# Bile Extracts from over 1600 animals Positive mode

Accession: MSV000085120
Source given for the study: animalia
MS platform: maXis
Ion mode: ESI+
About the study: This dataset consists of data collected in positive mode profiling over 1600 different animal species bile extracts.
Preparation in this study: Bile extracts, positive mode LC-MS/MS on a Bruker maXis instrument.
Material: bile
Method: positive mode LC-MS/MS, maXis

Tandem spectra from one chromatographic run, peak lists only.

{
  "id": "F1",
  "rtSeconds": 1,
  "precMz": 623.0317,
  "masses": [623.032, 540.007, 558.018, 477.989, 393.971, 475.993, 455.988, 413.980, 415.971, 541.010, 331.953, 351.957, 289.947, 457.985, 478.990, 373.964, 353.955, 395.967, 287.949, 291.940, 269.938, 559.022, 352.945, 290.928, 311.946, 267.942],
  "heights": [1000, 971, 371, 360, 229, 215, 197, 140, 130, 126, 112, 81, 70, 59, 54, 51, 50, 47, 45, 44, 43, 41, 41, 40, 37, 36]
}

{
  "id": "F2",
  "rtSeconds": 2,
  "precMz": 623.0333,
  "masses": [540.007, 623.034, 477.988, 558.018, 393.970, 475.992, 455.987, 413.974, 415.971, 331.954, 541.011, 457.984, 289.944, 351.954, 333.950, 478.980, 353.953, 287.948, 559.021, 395.968, 290.926, 125.992, 309.951, 373.969, 269.940, 291.936, 311.945, 245.937],
  "heights": [1000, 881, 426, 355, 253, 234, 228, 180, 152, 129, 121, 87, 82, 70, 66, 57, 48, 47, 45, 44, 42, 41, 41, 39, 39, 37, 35, 34]
}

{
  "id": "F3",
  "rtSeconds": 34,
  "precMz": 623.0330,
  "masses": [540.005, 623.031, 477.989, 558.017, 393.971, 475.994, 455.988, 413.973, 331.954, 415.971, 541.011, 351.959, 289.942, 457.986, 290.929, 353.955, 559.020, 287.946, 478.988, 269.936, 291.939, 125.990, 395.963, 391.972, 349.962, 333.949, 373.964, 292.917],
  "heights": [1000, 896, 347, 289, 243, 214, 213, 150, 140, 139, 114, 88, 69, 60, 56, 55, 54, 47, 45, 43, 42, 42, 41, 40, 37, 37, 37, 36]
}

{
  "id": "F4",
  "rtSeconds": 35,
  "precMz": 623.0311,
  "masses": [540.007, 623.032, 477.990, 558.017, 393.969, 475.994, 455.986, 413.974, 331.952, 541.012, 415.971, 351.961, 289.944, 478.987, 457.982, 291.938, 353.954, 269.936, 373.960, 290.926, 287.947, 333.947, 411.982, 352.946, 559.027, 329.956, 395.965, 391.966],
  "heights": [1000, 919, 383, 358, 245, 240, 202, 161, 159, 139, 133, 101, 91, 65, 63, 54, 53, 52, 47, 46, 44, 44, 43, 40, 39, 38, 37, 34]
}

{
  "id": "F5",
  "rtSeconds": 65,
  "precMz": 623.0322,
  "masses": [540.006, 623.032, 477.989, 558.018, 475.994, 393.969, 455.987, 415.972, 413.977, 331.954, 541.009, 351.962, 289.942, 457.978, 291.938, 478.978, 287.949, 559.015, 353.958, 373.964, 395.965, 333.948, 290.923, 309.951, 247.932, 269.937, 292.919, 329.956],
  "heights": [1000, 879, 393, 352, 257, 209, 204, 172, 156, 139, 124, 106, 76, 75, 58, 53, 52, 51, 49, 49, 46, 45, 44, 39, 38, 36, 36, 36]
}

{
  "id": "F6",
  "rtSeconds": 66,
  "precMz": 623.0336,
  "masses": [540.007, 623.030, 477.990, 558.018, 393.970, 475.991, 455.988, 413.975, 415.973, 331.954, 541.009, 351.961, 478.984, 353.953, 289.941, 457.982, 269.934, 287.948, 373.968, 125.991, 309.954, 333.950, 559.016, 329.957, 290.928, 291.941, 416.960, 395.966],
  "heights": [1000, 921, 430, 358, 251, 238, 183, 152, 144, 120, 118, 86, 69, 69, 65, 64, 54, 50, 45, 44, 43, 42, 41, 41, 41, 39, 39, 38]
}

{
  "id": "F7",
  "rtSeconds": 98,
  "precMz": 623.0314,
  "masses": [540.006, 623.032, 558.017, 477.988, 475.996, 393.971, 455.988, 415.971, 413.975, 331.952, 541.010, 351.961, 457.985, 289.942, 353.958, 559.015, 290.926, 329.958, 333.951, 373.965, 309.954, 291.938, 395.969, 269.935, 352.946, 416.965, 125.991, 478.987],
  "heights": [1000, 861, 343, 338, 255, 248, 184, 151, 139, 122, 115, 97, 77, 68, 61, 55, 51, 51, 49, 46, 46, 45, 42, 40, 39, 37, 37, 36]
}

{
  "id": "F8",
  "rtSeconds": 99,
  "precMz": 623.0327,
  "masses": [540.005, 623.033, 477.990, 558.017, 393.969, 455.987, 475.993, 415.974, 331.953, 413.976, 541.007, 351.958, 289.942, 457.984, 287.947, 269.935, 353.952, 478.985, 291.937, 245.937, 329.955, 395.966, 290.926, 373.965, 248.981, 391.972, 559.010, 125.992],
  "heights": [1000, 947, 416, 355, 236, 231, 221, 150, 150, 135, 118, 105, 74, 74, 59, 56, 56, 55, 50, 47, 44, 44, 44, 43, 42, 40, 40, 38]
}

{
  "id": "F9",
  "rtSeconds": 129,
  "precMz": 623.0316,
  "masses": [540.006, 623.032, 477.988, 558.016, 393.969, 455.986, 475.994, 413.977, 331.952, 415.973, 541.010, 351.960, 289.942, 457.983, 290.927, 478.981, 269.938, 287.949, 353.955, 311.950, 395.966, 373.962, 274.933, 329.955, 352.952, 291.936, 391.976, 125.990],
  "heights": [1000, 986, 404, 337, 245, 240, 231, 151, 141, 134, 114, 104, 75, 67, 63, 59, 57, 55, 54, 53, 51, 50, 45, 44, 41, 40, 40, 39]
}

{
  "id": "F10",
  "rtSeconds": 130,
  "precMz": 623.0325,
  "masses": [540.006, 623.033, 477.990, 558.018, 475.993, 393.970, 455.985, 415.971, 413.977, 331.953, 541.009, 351.962, 289.944, 457.983, 478.985, 395.967, 353.954, 125.991, 287.950, 333.950, 291.937, 559.018, 311.946, 269.940, 373.962, 416.955, 290.929, 329.957],
  "heights": [1000, 941, 416, 332, 258, 205, 203, 154, 141, 130, 120, 85, 83, 77, 67, 55, 49, 46, 44, 42, 42, 42, 40, 38, 38, 37, 35, 34]
}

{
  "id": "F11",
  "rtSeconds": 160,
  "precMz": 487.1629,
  "masses": [301.071, 209.078, 302.077, 130.104, 303.041, 304.054, 306.091, 357.937, 300.998, 135.093, 214.113, 371.967],
  "heights": [1000, 440, 193, 34, 33, 33, 33, 33, 32, 32, 32, 31]
}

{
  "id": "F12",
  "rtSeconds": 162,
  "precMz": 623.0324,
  "masses": [540.006, 623.033, 477.987, 558.016, 475.993, 393.971, 455.988, 413.976, 331.955, 415.972, 541.007, 457.986, 289.945, 351.960, 287.948, 291.939, 395.968, 333.948, 478.985, 353.956, 269.934, 290.926, 311.948, 349.964, 373.960, 354.942, 309.950, 559.026],
  "heights": [1000, 894, 408, 325, 259, 242, 222, 171, 140, 137, 115, 76, 76, 76, 54, 52, 51, 50, 50, 50, 44, 42, 39, 39, 38, 37, 37, 37]
}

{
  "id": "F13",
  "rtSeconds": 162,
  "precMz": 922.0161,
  "masses": [922.013, 301.069, 302.080, 301.015, 303.083, 302.060, 789.992, 145.059, 677.961, 565.960, 297.146, 301.991, 790.984, 323.061, 657.966, 314.989, 789.929, 132.098, 584.159],
  "heights": [1000, 178, 28, 24, 21, 21, 21, 18, 16, 16, 15, 15, 14, 14, 13, 12, 12, 12, 12]
}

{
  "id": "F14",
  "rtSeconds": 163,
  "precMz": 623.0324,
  "masses": [540.007, 623.032, 477.989, 558.019, 393.971, 475.994, 455.987, 413.975, 415.972, 541.010, 331.956, 351.960, 289.941, 353.955, 291.938, 329.960, 559.022, 457.975, 290.927, 478.989, 287.947, 269.939, 333.947, 395.967, 411.985, 416.957, 125.989, 391.974],
  "heights": [1000, 882, 390, 356, 245, 229, 202, 174, 154, 130, 99, 89, 82, 56, 54, 52, 52, 50, 47, 46, 45, 42, 39, 38, 38, 36, 35, 35]
}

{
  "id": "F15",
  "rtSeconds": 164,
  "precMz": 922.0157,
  "masses": [922.012, 301.075, 301.037, 789.994, 565.887, 677.956, 791.009, 409.210, 790.964, 830.626, 438.059],
  "heights": [1000, 118, 35, 31, 19, 18, 15, 14, 13, 13, 13]
}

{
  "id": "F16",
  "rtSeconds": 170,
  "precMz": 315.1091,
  "masses": [151.041, 179.068, 152.046, 180.072, 149.054, 150.068, 272.132, 219.116, 111.081, 289.206, 112.116, 157.080, 157.134, 123.119, 147.034, 156.125, 223.168, 312.174, 119.072, 266.899],
  "heights": [1000, 344, 160, 134, 94, 66, 64, 57, 56, 51, 50, 46, 45, 43, 42, 42, 42, 42, 42, 42]
}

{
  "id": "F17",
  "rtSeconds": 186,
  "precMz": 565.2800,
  "masses": [565.284, 485.275, 181.052, 510.159, 352.101, 286.157, 291.035, 318.094, 221.130, 237.122, 249.081],
  "heights": [1000, 35, 28, 28, 27, 26, 25, 25, 23, 23, 23]
}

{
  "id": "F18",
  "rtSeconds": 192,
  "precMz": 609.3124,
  "masses": [609.308, 213.123, 197.124, 169.129, 296.195, 130.101, 297.200, 400.104, 169.084, 396.056, 104.102, 353.172, 295.138, 361.112, 395.246, 219.077, 187.110, 339.197, 463.153, 153.102, 249.126, 395.280, 205.074, 395.215],
  "heights": [1000, 277, 215, 87, 80, 80, 73, 68, 65, 65, 63, 58, 57, 57, 57, 55, 51, 48, 46, 46, 45, 44, 42, 42]
}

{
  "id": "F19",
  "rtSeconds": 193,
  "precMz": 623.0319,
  "masses": [540.006, 623.032, 477.989, 558.019, 393.971, 455.989, 475.990, 331.955, 413.978, 415.973, 541.005, 351.956, 289.940, 269.937, 395.963, 457.987, 478.987, 416.961, 287.948, 333.947, 353.954, 373.961, 292.924, 559.017, 291.937, 352.928, 125.991, 311.945],
  "heights": [1000, 894, 425, 322, 241, 237, 235, 150, 143, 137, 126, 92, 90, 58, 58, 56, 53, 50, 48, 48, 46, 41, 41, 40, 37, 37, 37, 34]
}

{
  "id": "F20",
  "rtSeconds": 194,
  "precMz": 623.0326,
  "masses": [623.032, 540.008, 477.989, 558.016, 393.970, 475.994, 455.988, 415.970, 413.978, 331.953, 541.010, 289.944, 457.982, 351.962, 478.989, 290.927, 395.966, 353.956, 559.023, 204.974, 333.946, 291.938, 269.936, 287.944, 373.965, 329.961, 414.969, 391.973],
  "heights": [1000, 983, 445, 363, 296, 251, 247, 180, 179, 143, 123, 86, 79, 77, 69, 66, 61, 60, 54, 51, 51, 49, 48, 46, 46, 44, 43, 42]
}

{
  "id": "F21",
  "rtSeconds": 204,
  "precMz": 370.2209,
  "masses": [121.065, 352.212, 135.080, 149.094, 162.077, 232.172, 144.064, 191.141, 353.212, 220.172, 334.203, 173.097, 184.074, 161.095, 186.098, 218.158, 136.992, 127.037, 319.111, 263.065, 150.097, 243.934, 145.052, 163.183, 259.086, 245.072, 115.039, 273.148],
  "heights": [1000, 644, 302, 208, 166, 140, 122, 119, 93, 91, 89, 86, 72, 66, 60, 55, 51, 46, 44, 43, 41, 40, 39, 38, 38, 38, 37, 36]
}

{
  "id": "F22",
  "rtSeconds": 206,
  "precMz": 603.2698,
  "masses": [263.079, 415.161, 245.068, 416.168, 264.083, 227.057, 281.091, 286.094, 417.169, 433.172, 246.072, 265.080],
  "heights": [1000, 758, 311, 165, 100, 87, 75, 37, 37, 30, 23, 23]
}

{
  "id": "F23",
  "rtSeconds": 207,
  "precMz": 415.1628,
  "masses": [263.079, 245.069, 227.059, 264.082, 281.093, 246.069, 286.096, 209.047, 189.043, 268.087, 247.073, 265.093],
  "heights": [1000, 807, 208, 104, 75, 58, 54, 49, 34, 27, 23, 23]
}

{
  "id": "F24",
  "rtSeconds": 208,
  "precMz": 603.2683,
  "masses": [263.080, 415.158, 245.064, 264.082, 416.167, 227.056, 281.090, 286.095, 218.063, 219.057, 267.064, 227.009, 246.074, 209.039, 228.063, 169.052, 233.082, 213.101, 268.074, 416.088, 413.137, 278.976, 279.142, 327.166, 417.109, 399.156, 416.122, 433.167],
  "heights": [1000, 489, 182, 131, 111, 89, 69, 39, 36, 32, 32, 31, 27, 26, 25, 23, 23, 23, 23, 23, 22, 22, 22, 22, 22, 22, 22, 21]
}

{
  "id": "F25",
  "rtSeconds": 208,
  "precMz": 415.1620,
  "masses": [263.079, 245.069, 227.059, 281.069, 264.081, 220.038, 343.006, 105.069, 220.013, 209.051, 265.073, 246.078, 201.040, 268.084, 281.103, 339.228, 265.095, 286.086, 98.977, 361.244, 187.113, 275.048, 222.064, 367.140, 246.055, 268.041, 120.078, 278.147],
  "heights": [1000, 802, 158, 120, 76, 57, 53, 53, 52, 50, 49, 47, 44, 43, 42, 39, 36, 35, 34, 32, 32, 32, 31, 31, 31, 31, 30, 30]
}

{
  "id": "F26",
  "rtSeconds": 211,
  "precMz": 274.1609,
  "masses": [184.073, 104.103, 125.001, 220.169, 262.208, 245.071, 161.098, 233.078, 181.050, 175.117, 192.138, 181.023, 221.157, 123.057, 179.126, 206.143, 121.098, 230.154, 150.070, 157.133, 269.112, 233.170, 98.981, 126.060, 272.133, 115.953, 173.115],
  "heights": [1000, 668, 451, 376, 332, 276, 203, 190, 188, 173, 155, 149, 149, 143, 143, 143, 136, 134, 130, 130, 130, 129, 127, 127, 127, 125, 125]
}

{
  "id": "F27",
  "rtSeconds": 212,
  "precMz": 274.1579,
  "masses": [184.073, 104.106, 179.129, 251.090, 125.001, 262.211, 192.141, 123.095, 155.084, 220.167, 263.093, 185.062, 117.077, 263.224, 180.067, 205.014, 147.035, 152.974, 113.096, 184.007, 208.071, 187.094],
  "heights": [1000, 457, 160, 157, 156, 144, 106, 89, 86, 84, 80, 75, 73, 70, 68, 66, 63, 61, 60, 60, 59, 57]
}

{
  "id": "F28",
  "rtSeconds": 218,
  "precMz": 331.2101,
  "masses": [331.206, 255.120, 229.129, 187.087, 227.110, 267.846, 227.074, 214.058, 243.084, 240.088, 190.999, 273.107, 125.101, 288.032],
  "heights": [1000, 135, 94, 89, 89, 79, 64, 63, 62, 56, 54, 54, 53, 52]
}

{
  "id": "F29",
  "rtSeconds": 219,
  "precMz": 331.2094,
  "masses": [255.109, 230.049, 137.094, 320.093, 145.051, 125.101, 109.097, 195.035, 222.124, 170.072, 234.055, 105.035, 238.165, 164.998, 297.226, 207.132, 329.177, 197.150, 286.134],
  "heights": [1000, 924, 901, 855, 825, 702, 603, 596, 596, 588, 588, 580, 550, 542, 527, 519, 519, 512, 512]
}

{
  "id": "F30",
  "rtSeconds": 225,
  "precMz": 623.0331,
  "masses": [540.006, 623.032, 477.989, 558.018, 475.993, 393.973, 455.986, 415.971, 541.009, 413.976, 331.951, 289.942, 457.987, 353.958, 351.959, 287.943, 395.967, 290.929, 373.965, 478.979, 269.935, 333.949, 291.938, 559.023, 329.959, 311.946, 204.973, 125.992],
  "heights": [1000, 872, 393, 323, 225, 223, 196, 153, 153, 132, 111, 88, 62, 56, 54, 53, 50, 50, 45, 43, 42, 42, 40, 37, 37, 37, 35, 35]
}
